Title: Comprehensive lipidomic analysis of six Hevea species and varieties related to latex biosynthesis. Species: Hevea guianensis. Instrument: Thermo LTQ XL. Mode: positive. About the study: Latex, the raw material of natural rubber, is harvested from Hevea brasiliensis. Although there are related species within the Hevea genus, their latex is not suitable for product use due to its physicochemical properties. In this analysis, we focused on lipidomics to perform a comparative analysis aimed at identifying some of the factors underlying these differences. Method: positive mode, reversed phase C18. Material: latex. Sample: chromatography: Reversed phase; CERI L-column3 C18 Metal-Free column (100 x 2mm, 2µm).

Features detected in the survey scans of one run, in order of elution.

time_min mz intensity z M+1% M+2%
16.34 736.5 1.5e4 1 41 -
16.41 1154.7 1.4e4 1 75 -
16.44 1182.8 9.9e3 1 63 -
16.54 1138.8 2.3e4 1 80 -
16.54 1166.8 1.9e4 - - -
16.68 521.4 3.4e4 1 29 -
16.75 355.3 7.5e4 1 20 -
16.75 327.3 3.8e4 1 21 -
16.81 1208.8 1.2e4 - - -
16.81 1236.8 9.5e3 1 79 -
16.95 638.6 3.9e4 1 52 7
17.07 681.5 3.0e4 1 44 -
17.07 497.4 2.1e4 - - -
17.07 609.3 2.0e4 1 36 -
17.07 668.6 1.8e4 1 29 -
17.07 1226.8 1.4e4 1 79 -
17.27 1215.8 2.3e4 1 102 -
17.34 1210.8 2.3e5 1 82 -
17.34 1238.8 1.4e5 1 80 -
17.34 1231.7 4.1e4 1 76 -
17.50 960.7 1.1e4 1 53 -
17.57 965.6 1.7e4 1 57 -
17.70 742.6 1.5e4 - - -
17.77 764.6 5.1e4 1 35 14
17.77 724.6 2.5e4 1 49 -
17.77 562.5 1.3e4 1 35 -
17.77 601.5 9.7e3 - - -
17.91 586.4 3.7e4 1 36 -
18.06 383.3 1.7e4 - - -
18.12 355.3 3.5e4 1 25 -
18.12 549.4 1.1e4 1 37 -
18.18 666.6 2.7e4 - - -
18.43 1192.8 3.4e4 1 66 -
18.43 1220.8 2.3e4 1 78 -
18.56 1194.8 2.0e5 1 75 -
18.56 1222.8 9.8e4 - - -
18.63 673.5 3.9e5 - - -
18.63 695.5 1.8e5 1 44 10
18.63 291.2 1.0e5 1 18 -
18.63 711.5 7.8e4 1 46 8
